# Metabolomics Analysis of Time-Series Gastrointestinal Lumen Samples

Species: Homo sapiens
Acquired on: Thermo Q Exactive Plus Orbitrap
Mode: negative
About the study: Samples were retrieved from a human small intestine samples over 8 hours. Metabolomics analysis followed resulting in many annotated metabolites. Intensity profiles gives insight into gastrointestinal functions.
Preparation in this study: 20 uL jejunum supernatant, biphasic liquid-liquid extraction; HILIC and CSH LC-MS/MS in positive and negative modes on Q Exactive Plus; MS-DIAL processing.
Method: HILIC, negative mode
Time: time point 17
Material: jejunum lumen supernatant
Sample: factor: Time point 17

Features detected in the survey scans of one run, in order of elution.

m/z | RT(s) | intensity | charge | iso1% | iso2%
324.192 | 419 | 1.1e5 | 1 | 17 | -
551.318 | 419 | 8.4e4 | 1 | 27 | -
191.018 | 419 | 9.3e4 | - | - | -
138.018 | 419 | 9.3e4 | - | - | -
61.987 | 420 | 1.8e5 | - | - | -
75.007 | 420 | 1.2e5 | - | - | -
173.003 | 420 | 1.2e5 | - | - | -
124.990 | 420 | 6.7e5 | 1 | 2 | 4
232.975 | 420 | 1.9e5 | 1 | 8 | -
393.190 | 420 | 1.8e5 | 1 | 19 | 32
232.930 | 420 | 1.5e5 | 1 | 22 | -
436.161 | 420 | 1.2e5 | 1 | 28 | 38
116.024 | 420 | 9.9e4 | - | - | -
172.829 | 420 | 9.3e4 | - | - | -
172.120 | 420 | 6.0e5 | 1 | 9 | -
187.940 | 420 | 5.5e5 | - | - | -
357.213 | 420 | 2.8e5 | 1 | 16 | -
330.202 | 420 | 2.4e5 | 1 | 14 | -
170.832 | 420 | 2.2e5 | - | - | -
366.179 | 420 | 1.8e5 | 1 | 18 | 24
314.207 | 420 | 1.3e5 | 1 | 17 | -
350.184 | 420 | 1.3e5 | 1 | 15 | 29
168.835 | 420 | 1.3e5 | - | - | -
309.085 | 420 | 1.0e5 | 1 | 12 | 31
229.936 | 420 | 8.5e4 | - | - | -
491.166 | 420 | 8.0e4 | 1 | 27 | -
108.900 | 421 | 1.5e5 | - | - | -
102.955 | 421 | 1.5e5 | - | - | -
213.879 | 421 | 1.2e5 | - | - | -
87.007 | 421 | 1.1e5 | - | - | -
165.018 | 421 | 7.4e4 | - | - | -
94.923 | 421 | 4.7e5 | - | - | -
112.984 | 421 | 3.6e5 | - | - | -
256.058 | 421 | 2.4e5 | 1 | 7 | 31
110.897 | 421 | 1.7e5 | - | - | -
128.958 | 421 | 1.1e5 | - | - | -
171.945 | 421 | 7.6e4 | - | - | -
208.933 | 421 | 3.4e5 | - | - | -
210.930 | 421 | 1.4e5 | - | - | -
143.045 | 422 | 4.0e5 | 1 | 5 | -
118.929 | 422 | 2.6e5 | - | - | -
323.108 | 422 | 1.3e5 | - | - | -
172.956 | 422 | 1.2e5 | - | - | -
248.032 | 422 | 8.7e4 | 1 | 11 | -
157.010 | 422 | 7.5e4 | - | - | -
172.984 | 422 | 1.4e5 | - | - | -
286.852 | 422 | 1.0e5 | - | - | -
120.926 | 422 | 7.9e4 | - | - | -
370.813 | 423 | 7.9e4 | - | - | -
129.961 | 424 | 1.2e5 | - | - | -
65.013 | 424 | 7.8e4 | - | - | -
296.881 | 424 | 6.9e5 | 1 | 5 | 22
548.765 | 424 | 2.5e5 | - | - | -
382.840 | 424 | 1.4e5 | - | - | -
380.842 | 424 | 5.1e5 | - | - | -
464.803 | 424 | 3.0e5 | 1 | 7 | 35
632.726 | 424 | 1.4e5 | 1 | 9 | 49
550.763 | 424 | 1.1e5 | - | - | -
130.956 | 424 | 4.0e5 | 1 | 3 | -
129.961 | 425 | 1.3e5 | - | - | -
212.920 | 426 | 2.0e5 | - | - | -
116.024 | 426 | 1.1e5 | 1 | 7 | -
247.111 | 427 | 1.2e5 | - | - | -
101.023 | 427 | 9.1e4 | - | - | -
119.033 | 427 | 8.8e4 | - | - | -
214.047 | 427 | 2.9e5 | 1 | 7 | 9
100.039 | 428 | 8.4e4 | - | - | -
140.148 | 428 | 5.0e5 | 1 | 7 | -
100.932 | 428 | 1.4e5 | - | - | -
119.033 | 428 | 1.4e5 | - | - | -
224.110 | 428 | 1.3e5 | 1 | 10 | 7
286.853 | 428 | 9.2e4 | - | - | -
172.984 | 428 | 1.4e5 | 1 | 7 | 8
165.021 | 428 | 8.0e4 | - | - | -
197.065 | 429 | 2.9e5 | 1 | 7 | -
118.929 | 429 | 2.2e5 | - | - | -
101.023 | 429 | 1.7e5 | 1 | 5 | -
119.033 | 429 | 1.6e5 | 1 | 6 | -
241.092 | 430 | 8.6e4 | 1 | 9 | -
75.007 | 430 | 1.6e5 | - | - | -
61.987 | 430 | 1.1e5 | - | - | -
310.113 | 430 | 3.3e5 | 1 | 14 | 2
187.036 | 430 | 2.0e5 | 1 | 5 | 35
116.927 | 430 | 1.8e5 | - | - | -
280.907 | 430 | 8.3e4 | - | - | -
115.919 | 431 | 2.0e5 | - | - | -
102.955 | 431 | 1.4e5 | - | - | -
118.929 | 431 | 2.3e5 | - | - | -
108.900 | 431 | 9.2e4 | - | - | -
87.007 | 431 | 1.2e5 | - | - | -
98.970 | 431 | 8.2e4 | - | - | -
82.953 | 432 | 9.2e4 | - | - | -
116.927 | 432 | 3.4e5 | - | - | -
262.989 | 432 | 8.6e4 | - | - | -
82.953 | 433 | 1.1e5 | - | - | -
98.970 | 433 | 9.8e4 | - | - | -
116.927 | 433 | 4.4e5 | - | - | -
87.007 | 433 | 1.3e5 | - | - | -
102.955 | 433 | 2.2e5 | - | - | -
162.838 | 434 | 2.2e5 | - | - | -
160.840 | 434 | 2.8e5 | - | - | -
146.981 | 434 | 1.1e5 | - | - | -
94.923 | 434 | 9.4e4 | - | - | -
134.864 | 434 | 3.3e5 | - | - | -
61.987 | 434 | 2.9e5 | - | - | -
128.958 | 434 | 2.3e5 | - | - | -
75.007 | 434 | 1.9e5 | - | - | -
92.926 | 434 | 1.4e5 | - | - | -
119.033 | 434 | 1.3e5 | - | - | -
82.953 | 434 | 1.2e5 | - | - | -
101.023 | 434 | 1.1e5 | - | - | -
115.919 | 435 | 2.5e5 | - | - | -
157.010 | 435 | 1.9e5 | - | - | -
116.927 | 435 | 5.0e5 | - | - | -
136.862 | 435 | 1.2e5 | - | - | -
98.970 | 435 | 9.9e4 | - | - | -
123.900 | 435 | 7.7e4 | - | - | -
132.866 | 435 | 4.4e5 | - | - | -
170.832 | 435 | 9.5e4 | - | - | -
160.840 | 436 | 2.9e5 | 1 | 3 | 101
171.945 | 436 | 1.1e5 | - | - | -
164.835 | 436 | 9.1e4 | - | - | -
227.139 | 436 | 6.8e5 | 1 | 12 | -
101.023 | 437 | 1.2e5 | - | - | -
130.086 | 437 | 1.2e5 | - | - | -
115.919 | 438 | 2.3e5 | - | - | -
75.007 | 438 | 1.9e5 | - | - | -
82.953 | 438 | 1.4e5 | - | - | -
191.055 | 438 | 5.5e5 | 1 | 9 | -
187.940 | 438 | 4.3e5 | 1 | 1 | 1
217.029 | 438 | 1.7e5 | - | - | -
179.055 | 438 | 1.1e5 | 1 | 9 | -
98.970 | 438 | 1.0e5 | - | - | -
235.071 | 438 | 9.0e4 | 1 | 16 | -
84.007 | 438 | 8.1e4 | - | - | -
116.927 | 438 | 5.2e5 | - | - | -
215.032 | 438 | 5.0e5 | - | - | -
266.087 | 438 | 4.8e5 | 1 | 10 | 2
220.081 | 438 | 3.9e5 | 1 | 9 | -
119.033 | 438 | 3.4e5 | 1 | 5 | -
130.086 | 438 | 2.6e5 | 1 | 6 | -
101.023 | 438 | 1.8e5 | 1 | 5 | -
232.931 | 438 | 1.4e5 | 1 | 20 | -
100.039 | 438 | 1.3e5 | 1 | 4 | -
116.024 | 438 | 1.1e5 | - | - | -
94.979 | 438 | 9.7e4 | - | - | -
160.060 | 438 | 7.4e4 | 1 | 12 | -
283.077 | 439 | 2.1e5 | 1 | 11 | 3
116.927 | 439 | 5.3e5 | - | - | -
100.932 | 439 | 4.6e5 | - | - | -
353.087 | 439 | 1.4e5 | - | - | -
140.149 | 439 | 1.2e5 | 1 | 5 | -
92.926 | 439 | 1.1e5 | - | - | -
258.062 | 439 | 8.4e4 | - | - | -
174.954 | 439 | 7.5e4 | - | - | -
91.002 | 440 | 7.2e5 | - | - | -
75.007 | 441 | 1.9e5 | - | - | -
82.953 | 441 | 1.5e5 | - | - | -
91.002 | 442 | 6.7e5 | - | - | -
111.018 | 442 | 1.4e5 | - | - | -
174.980 | 442 | 5.2e5 | 1 | 5 | 5
116.927 | 442 | 5.2e5 | - | - | -
144.922 | 442 | 1.4e5 | - | - | -
61.987 | 443 | 3.8e5 | - | - | -
91.002 | 443 | 7.0e5 | - | - | -
75.007 | 443 | 2.0e5 | - | - | -
87.007 | 443 | 1.3e5 | - | - | -
115.919 | 444 | 2.9e5 | - | - | -
235.108 | 444 | 1.9e5 | 1 | 13 | -
247.111 | 444 | 1.7e5 | 1 | 11 | -
268.103 | 444 | 9.0e4 | 1 | 11 | -
84.007 | 444 | 7.4e4 | - | - | -
116.927 | 444 | 5.1e5 | - | - | -
222.097 | 444 | 4.1e5 | 1 | 10 | -
279.134 | 444 | 1.3e5 | 1 | 14 | -
116.024 | 444 | 1.2e5 | - | - | -
129.018 | 444 | 7.4e4 | - | - | -
91.002 | 444 | 6.7e5 | - | - | -
100.932 | 445 | 4.6e5 | - | - | -
138.018 | 445 | 7.5e4 | - | - | -
190.927 | 446 | 1.0e5 | - | - | -
98.970 | 446 | 1.3e5 | - | - | -
286.176 | 446 | 1.3e5 | 1 | 17 | -
102.955 | 447 | 2.8e5 | - | - | -
174.952 | 447 | 8.0e4 | - | - | -
286.911 | 447 | 1.3e5 | - | - | -
119.033 | 447 | 1.3e5 | - | - | -
210.930 | 447 | 3.0e5 | - | - | -
232.924 | 447 | 1.8e5 | - | - | -
98.970 | 447 | 1.4e5 | - | - | -
381.213 | 447 | 8.7e4 | 1 | 19 | -
262.989 | 447 | 1.0e5 | - | - | -
82.953 | 448 | 1.4e5 | - | - | -
194.904 | 448 | 9.2e4 | - | - | -
91.002 | 448 | 6.9e5 | - | - | -
208.933 | 448 | 6.4e5 | - | - | -
116.927 | 448 | 5.0e5 | - | - | -
102.955 | 448 | 2.8e5 | - | - | -
87.007 | 448 | 1.3e5 | - | - | -
119.033 | 448 | 1.3e5 | - | - | -
